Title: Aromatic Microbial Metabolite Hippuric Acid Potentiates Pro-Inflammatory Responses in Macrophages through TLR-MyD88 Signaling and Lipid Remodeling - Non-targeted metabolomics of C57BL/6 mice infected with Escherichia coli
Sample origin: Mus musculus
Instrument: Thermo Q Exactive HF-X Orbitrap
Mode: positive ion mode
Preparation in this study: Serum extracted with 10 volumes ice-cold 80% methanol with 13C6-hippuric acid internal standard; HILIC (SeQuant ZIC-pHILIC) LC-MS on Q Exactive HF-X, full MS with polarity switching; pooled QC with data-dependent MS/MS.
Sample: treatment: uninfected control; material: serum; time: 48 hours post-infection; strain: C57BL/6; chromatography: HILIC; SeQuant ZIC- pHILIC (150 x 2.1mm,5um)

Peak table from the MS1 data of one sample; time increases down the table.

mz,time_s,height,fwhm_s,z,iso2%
139.0428,227,2.8e6,10,1,-
144.0660,227,1.4e6,26,-,-
245.1502,227,1.0e6,54,-,-
120.0659,227,4.4e5,18,-,-
172.1336,228,1.8e6,156,-,-
276.1963,228,5.6e5,102,-,-
256.1661,228,4.8e5,91,-,-
58.0378,228,4.1e5,21,-,-
58.0383,228,3.9e5,24,-,-
174.0766,228,3.6e5,16,-,-
156.0659,228,3.1e5,13,-,-
122.0815,229,2.3e6,98,-,-
377.1462,229,5.7e5,20,1,-
141.1139,230,5.1e6,26,-,-
139.0428,230,2.6e6,8,-,-
176.0922,230,3.6e5,16,-,-
232.1483,230,3.2e5,24,-,-
152.0380,230,3.2e5,11,-,-
173.1654,230,2.9e5,90,-,-
114.0553,231,4.4e6,15,1,-
85.0287,231,5.0e5,25,-,-
137.0462,234,8.2e5,17,-,-
251.0780,234,7.6e5,12,-,-
257.1137,235,6.5e5,19,-,-
212.1017,235,4.9e5,46,-,-
166.1078,238,8.6e5,21,-,-
250.0715,239,4.8e5,16,-,-
149.0813,239,4.7e5,21,-,-
215.1395,239,4.5e5,12,-,-
342.2029,239,3.0e5,70,-,-
201.0528,239,2.9e5,13,-,-
113.0600,240,6.8e5,21,-,-
212.0898,240,4.6e5,43,-,-
128.0710,240,3.2e5,52,-,-
268.1045,241,4.5e6,17,1,-
152.1285,241,2.9e6,26,-,-
130.0866,241,9.7e5,13,-,-
136.0622,244,8.2e5,18,-,-
258.1089,245,1.2e6,17,-,-
195.1232,247,6.4e6,10,-,-
104.1073,247,3.5e6,7,-,-
152.1285,247,3.2e6,36,-,-
112.0509,247,2.3e6,16,-,-
83.0606,247,1.4e6,199,-,-
161.0965,247,3.2e5,34,-,-
186.0766,248,1.2e6,17,1,-
168.1235,249,5.6e6,12,-,-
118.0866,249,4.5e6,6,-,-
114.0633,249,1.2e6,9,-,-
210.1341,249,4.4e5,27,-,-
315.1590,249,3.6e5,49,-,-
258.1705,250,1.2e6,15,-,-
371.1679,250,3.0e5,11,-,-
114.0641,251,1.7e6,9,-,-
114.0759,251,6.9e5,6,-,-
100.0396,251,2.9e5,16,-,-
114.0727,253,5.1e5,19,-,-
141.0662,254,3.8e6,13,1,-
114.0584,254,6.2e5,20,-,-
478.3224,254,4.0e5,39,-,-
60.0447,254,2.7e5,66,-,-
195.1232,255,6.3e6,7,-,-
114.0569,255,8.9e5,4,-,-
114.0769,255,8.2e5,4,-,-
95.0607,255,5.4e5,28,-,-
114.0611,255,4.6e5,11,-,-
163.0427,255,2.6e5,20,-,-
168.1234,256,5.8e6,15,-,-
325.1544,256,1.6e6,16,1,-
317.1000,256,5.8e5,18,-,-
227.1255,257,5.4e6,10,1,-
118.0865,257,4.3e6,17,-,-
115.0635,257,3.5e6,18,1,-
181.0533,257,1.9e6,22,1,-
431.0981,257,2.9e5,13,-,-
114.4215,257,2.6e5,12,-,-
135.1172,257,2.5e5,98,-,-
130.0866,258,1.0e6,20,-,-
208.0993,258,7.0e5,19,-,-
111.1172,258,5.4e5,114,-,-
345.0875,258,5.0e5,28,1,-
117.0913,258,5.0e5,118,-,-
352.1983,259,3.9e5,18,-,-
268.1567,259,2.8e5,20,-,-
118.0501,260,2.1e6,25,-,-
146.1179,260,1.3e6,25,-,-
193.0883,260,8.2e5,13,-,-
76.0395,260,5.4e5,21,-,-
136.0485,260,2.6e5,21,-,-
310.1480,260,2.5e5,11,-,-
104.1073,262,3.4e6,11,-,-
209.1185,262,9.0e5,13,-,-
210.1148,263,4.5e6,12,1,-
358.1147,263,3.5e5,13,-,-
218.1391,264,6.7e6,7,-,-
126.0665,264,2.0e6,20,-,-
101.0408,264,9.2e5,15,-,-
142.0674,264,3.9e5,16,-,-
157.0671,264,2.9e5,15,-,-
237.1144,265,6.0e6,7,-,-
119.0706,265,5.7e6,6,-,-
114.0692,265,1.4e6,18,-,-
114.0705,265,4.6e5,7,-,-
354.1742,265,4.4e5,13,-,-
145.0671,265,3.8e5,15,-,-
397.2043,265,2.7e5,15,-,-
115.0868,266,1.2e6,21,-,-
137.0271,266,1.1e6,24,-,-
340.1779,266,9.3e5,15,-,-
242.1139,266,7.4e5,19,-,-
394.1998,266,4.5e5,11,-,-
141.1138,267,5.3e6,26,-,-
253.1446,267,2.2e6,16,1,37
236.1181,267,1.3e6,15,1,38
219.1040,267,7.7e5,15,-,-
201.0934,267,6.2e5,17,-,-
127.0564,267,4.4e5,19,-,-
258.1001,267,3.0e5,13,-,-
212.0909,267,2.8e5,21,-,-
259.0964,268,1.1e6,12,-,-
114.0765,268,4.0e5,8,-,-
276.1810,268,3.8e5,28,-,-
138.0553,269,2.3e6,33,1,-
381.1740,269,6.8e5,15,-,-
398.2006,269,6.5e5,15,-,-
380.1775,269,3.2e5,13,-,-
158.1180,271,4.7e6,12,1,-
104.1073,271,2.9e6,10,-,-
383.2078,271,5.5e5,19,-,-
71.0494,272,2.9e6,15,-,-
258.0816,272,1.3e6,20,-,-
89.0600,272,1.3e6,138,-,-
80.0497,272,5.7e5,19,-,-
142.1173,272,3.5e5,121,-,-
257.0851,272,3.4e5,19,-,-
295.1565,272,3.2e5,25,-,-
113.0408,272,2.8e5,15,-,-
83.0494,273,5.6e6,16,1,2
298.1673,273,4.7e6,15,1,-
280.1444,273,3.8e6,15,-,-
88.0760,273,3.3e6,66,-,-
384.2041,273,2.6e6,18,1,-
303.1227,273,2.0e6,15,1,-
263.1302,273,1.6e6,15,1,-
252.1254,273,1.5e6,19,1,-
160.0972,273,1.5e6,16,-,-
297.1709,273,1.1e6,15,-,-
159.0632,273,1.0e6,15,-,-
425.2002,273,9.1e5,15,1,-
424.2039,273,5.9e5,12,-,-
251.1288,273,4.4e5,21,-,-
302.1263,273,4.2e5,13,-,-
82.0654,273,3.9e5,16,-,-
112.0761,273,3.9e5,18,-,-
262.1338,273,3.9e5,13,-,-
447.1823,273,3.5e5,10,-,-
442.2269,273,2.7e5,16,-,-
261.1215,273,2.6e5,21,-,-
215.1091,273,2.5e5,12,-,-
186.0937,274,7.1e5,17,-,-
271.0929,274,6.2e5,18,-,-
245.1196,274,5.4e5,13,-,-
528.2637,274,3.0e5,17,-,-
402.1410,275,4.3e5,18,-,-
61.0400,276,6.6e6,4,-,-
312.1829,276,4.7e5,25,-,-
137.0846,276,3.9e5,12,-,-
104.1073,277,3.5e6,25,-,-
155.1071,277,4.8e5,12,-,-
111.0669,277,3.6e5,24,-,-
281.1478,277,2.9e5,13,-,-
166.0728,278,5.5e6,11,1,-
239.1065,278,1.8e6,28,-,-
130.0867,278,1.0e6,9,-,-
111.0556,280,3.3e5,116,-,-
130.0503,281,4.3e6,9,1,-
197.1138,281,2.1e6,7,1,-
84.0447,281,4.1e5,10,-,-
187.1083,281,3.8e5,19,-,-
176.0922,281,2.9e5,18,-,-
205.0996,281,2.6e5,7,-,-
168.1235,282,5.8e6,7,-,-
114.0916,282,5.2e6,53,-,-
85.0287,283,4.1e5,29,-,-
245.0774,283,3.6e5,17,-,-
85.1325,284,2.0e6,4,-,-
190.0827,284,7.2e5,15,-,-
229.1553,285,5.0e6,17,-,-
173.0813,285,5.9e5,34,-,-
121.0696,285,4.7e5,3,-,-
137.0462,287,3.0e6,4,-,-
76.0759,287,2.4e6,6,-,-
195.1232,289,5.9e6,9,-,-
113.0349,289,1.0e6,19,-,-
267.0593,289,2.6e5,12,-,-
229.1551,290,5.2e6,18,1,-
232.1548,290,4.7e6,17,-,-
325.1544,290,4.4e5,16,-,-
149.0237,292,4.4e6,20,-,-
122.0693,293,2.3e6,10,-,-
62.0433,294,5.1e6,9,-,-
62.0369,294,3.4e6,10,-,-
78.0664,294,7.8e5,22,-,-
121.0621,295,5.2e5,4,-,-
122.0756,296,3.7e6,24,-,-
217.1050,296,1.1e6,13,-,-
123.0766,296,7.1e5,22,-,-
300.2023,296,6.2e5,215,-,-
121.0825,296,4.1e5,8,-,-
121.0655,296,2.5e5,17,-,-
62.0432,298,5.4e6,6,-,-
166.0866,298,3.6e6,6,-,-
121.0645,298,3.4e5,11,-,-
362.1211,299,3.0e5,18,-,-
84.1261,300,2.6e5,11,-,-
120.0811,301,4.1e6,6,1,-
144.1022,302,5.2e6,8,-,-
62.0370,302,3.0e6,16,-,-
250.1051,302,2.0e6,19,-,-
226.0826,302,1.3e6,22,1,-
423.1835,302,7.1e5,34,-,-
273.0847,303,1.8e6,16,1,-
175.0021,303,3.5e5,17,-,-
241.1130,303,3.4e5,20,-,-
61.0438,304,1.5e6,4,-,-
129.1048,304,5.8e5,7,-,-
137.0492,304,4.6e5,19,-,-
195.1232,305,6.0e6,11,-,-
176.1139,305,2.6e6,6,-,-
295.0666,305,7.2e5,16,1,-
197.0786,305,6.8e5,21,-,-
138.0495,306,3.5e6,24,-,-
240.1095,306,3.3e6,24,-,-
159.0281,306,2.2e6,19,-,-
138.0432,306,9.4e5,24,-,-
307.1518,306,3.0e5,24,-,-
194.0850,308,1.7e6,5,-,-
137.0430,308,5.7e5,10,-,-
121.0618,308,3.8e5,11,-,-
129.1049,309,2.2e6,5,-,-
61.0438,310,1.0e6,8,-,-
58.0655,310,3.1e5,9,-,-
138.0552,310,2.8e5,15,-,-
103.0545,312,3.3e6,6,-,-
129.1050,313,6.1e6,5,-,-
166.0729,313,6.2e5,5,-,-
137.0494,313,4.9e5,12,-,-
137.0505,313,2.7e5,9,-,-
114.0917,314,4.9e6,8,-,-
194.0851,314,3.2e6,7,-,-
312.1524,314,1.1e6,17,-,-
149.0237,315,6.6e6,19,-,-
88.0760,315,5.8e6,12,-,-
141.1139,315,4.9e6,7,-,-
338.3422,315,4.5e5,59,-,-
145.1056,317,9.8e5,26,-,-
58.0655,317,4.7e5,7,-,-
85.1384,317,2.9e5,19,-,-
246.1341,317,2.8e5,19,-,-
91.0545,318,1.7e6,17,-,-
166.0733,318,7.5e5,8,-,-
105.0701,318,2.7e5,8,-,-
102.0665,319,5.5e6,18,-,-
131.0495,319,2.1e6,20,-,-
166.0821,319,1.5e6,6,-,-
166.0785,319,3.7e5,11,-,-
301.1399,319,3.4e5,9,-,-
121.0651,319,3.3e5,12,-,-
221.0926,319,2.7e5,24,-,-
266.1519,319,2.6e5,14,-,-
88.0760,320,5.2e6,38,1,-
404.2186,320,1.1e6,24,1,-
166.0809,320,9.3e5,6,-,-
166.0688,320,5.7e5,17,-,-
166.0933,320,5.1e5,11,-,-
93.0702,320,4.4e5,21,-,-
120.0777,320,3.8e5,8,-,-
138.1029,320,3.3e5,9,-,-
188.0686,320,3.2e5,11,-,-
132.1023,321,4.2e6,28,-,-
118.0655,321,2.2e6,23,-,-
166.0900,321,1.6e6,18,-,-
298.1150,321,7.3e5,19,-,-
166.1035,321,5.9e5,6,-,-
207.1133,321,4.9e5,20,-,-
86.1295,321,3.3e5,27,-,-
120.0914,321,3.2e5,9,-,-
166.0760,321,3.1e5,11,-,-
119.0732,321,2.7e5,5,-,-
213.0941,321,2.7e5,29,-,-
120.0888,321,2.5e5,16,-,-
149.0601,322,1.6e6,25,1,-
166.0734,322,8.8e5,11,-,-
276.1810,322,4.4e5,26,-,-
190.0867,322,3.6e5,19,-,-
59.0733,322,3.3e5,19,-,-
140.0797,322,3.2e5,17,-,-
95.0494,322,2.5e5,6,-,-
160.2010,323,1.1e6,16,-,-
61.0437,323,6.6e5,8,-,-
153.0662,323,3.5e5,16,-,-
158.0903,323,2.9e5,10,-,-
194.0850,324,5.8e6,12,-,-
107.0495,324,2.2e6,20,1,-
68.1297,324,1.2e6,19,-,-
111.0814,324,1.1e6,19,-,-
169.2574,324,1.0e6,16,-,-
84.1262,324,8.7e5,28,-,-
66.1156,324,8.3e5,26,-,-
167.0838,324,7.7e5,21,-,-
152.1002,324,6.1e5,59,-,-
114.0729,324,4.5e5,12,-,-
244.0640,324,2.6e5,12,-,-
141.1138,326,5.6e6,9,-,-
91.0545,326,1.9e6,7,-,-
120.0786,326,8.6e5,14,-,-
120.0703,326,2.8e5,18,-,-
122.0814,327,1.7e6,23,-,-
104.0579,327,7.7e5,20,-,-
120.0790,327,6.1e5,18,-,-
175.1106,328,2.8e6,21,-,-
128.1016,328,9.4e5,24,-,-
120.0837,328,8.6e5,14,1,-
166.1047,328,5.7e5,17,-,-
58.0655,328,5.2e5,9,-,-
166.0993,328,3.6e5,15,-,-
176.1186,328,2.8e5,17,-,-
204.1235,329,5.9e6,5,-,-
331.1657,329,6.5e5,18,1,-
212.1016,329,3.1e5,26,-,-
125.1077,329,2.9e5,11,-,-
168.0694,329,2.8e5,37,-,-
166.0826,330,1.5e6,15,-,-
166.0920,330,7.3e5,23,-,-
354.1666,330,4.4e5,19,-,-
212.0900,330,3.9e5,21,-,-
176.1096,330,3.0e5,9,-,-
189.0874,331,2.3e6,11,-,-
137.0812,331,7.8e5,35,-,-
377.1746,331,7.6e5,24,-,-
141.1138,332,5.5e6,7,-,-
101.0600,332,4.7e5,23,-,-
155.0455,332,4.2e5,28,-,-
141.0662,334,2.3e6,37,1,-
173.0812,334,5.6e5,23,-,-
155.1071,334,4.1e5,51,-,-
114.0666,335,5.6e6,17,-,-
198.0878,335,4.2e6,39,1,-
122.0814,335,1.4e6,8,-,-
61.0387,335,6.9e5,15,-,-
106.0866,335,2.7e5,30,-,-
121.0743,336,6.2e5,9,-,-
121.0774,336,4.3e5,17,-,-
85.1348,336,3.7e5,18,-,-
114.0917,337,5.0e6,21,-,-
102.0665,337,4.8e6,5,-,-
149.0238,338,5.7e6,5,-,-
141.1138,338,5.3e6,3,-,-
110.0716,338,4.0e5,32,-,-
342.2029,339,3.9e5,35,-,-
108.0481,339,3.9e5,11,-,-
154.0727,339,2.6e5,15,-,-
102.0665,340,4.6e6,12,-,-
130.0866,340,3.8e6,11,-,-
455.1891,340,6.6e5,10,-,-
121.0749,340,4.2e5,23,-,-
84.0811,340,3.9e5,28,-,-
212.1027,340,2.9e5,15,-,-
229.1441,340,2.8e5,16,-,-
228.0984,341,5.5e6,17,1,-
199.1698,341,4.9e5,47,-,-
85.0287,343,2.3e6,6,-,-
61.0418,343,5.9e5,5,-,-
183.1020,343,2.8e5,43,-,-
113.0479,343,2.7e5,10,-,-
75.0555,344,4.2e5,19,-,-
184.0643,344,3.3e5,16,-,-
211.0696,344,3.1e5,23,-,-
155.0706,344,2.6e5,36,-,-
169.1268,346,4.6e5,61,-,-
111.0556,346,4.6e5,32,-,-
399.2513,346,4.0e5,46,-,-
256.1660,346,3.3e5,28,-,-
267.1344,346,3.1e5,30,-,-
364.1369,346,2.8e5,19,-,-
420.3195,346,2.7e5,15,-,-
292.1507,347,4.7e5,12,-,-
146.9807,347,4.3e5,26,-,-
332.1862,347,4.1e5,23,-,-
172.0972,347,4.0e5,37,-,-
180.1598,347,3.8e5,48,-,-
131.0900,347,3.7e5,21,-,-
249.1854,347,2.6e5,21,-,-
85.0287,348,4.8e6,6,-,-
61.0438,348,5.3e5,21,-,-
148.0972,348,4.2e5,23,-,-
236.1133,348,2.7e5,43,-,-
213.0949,348,2.6e5,32,-,-
204.1177,349,2.2e6,10,-,-
116.0710,349,3.7e5,30,-,-
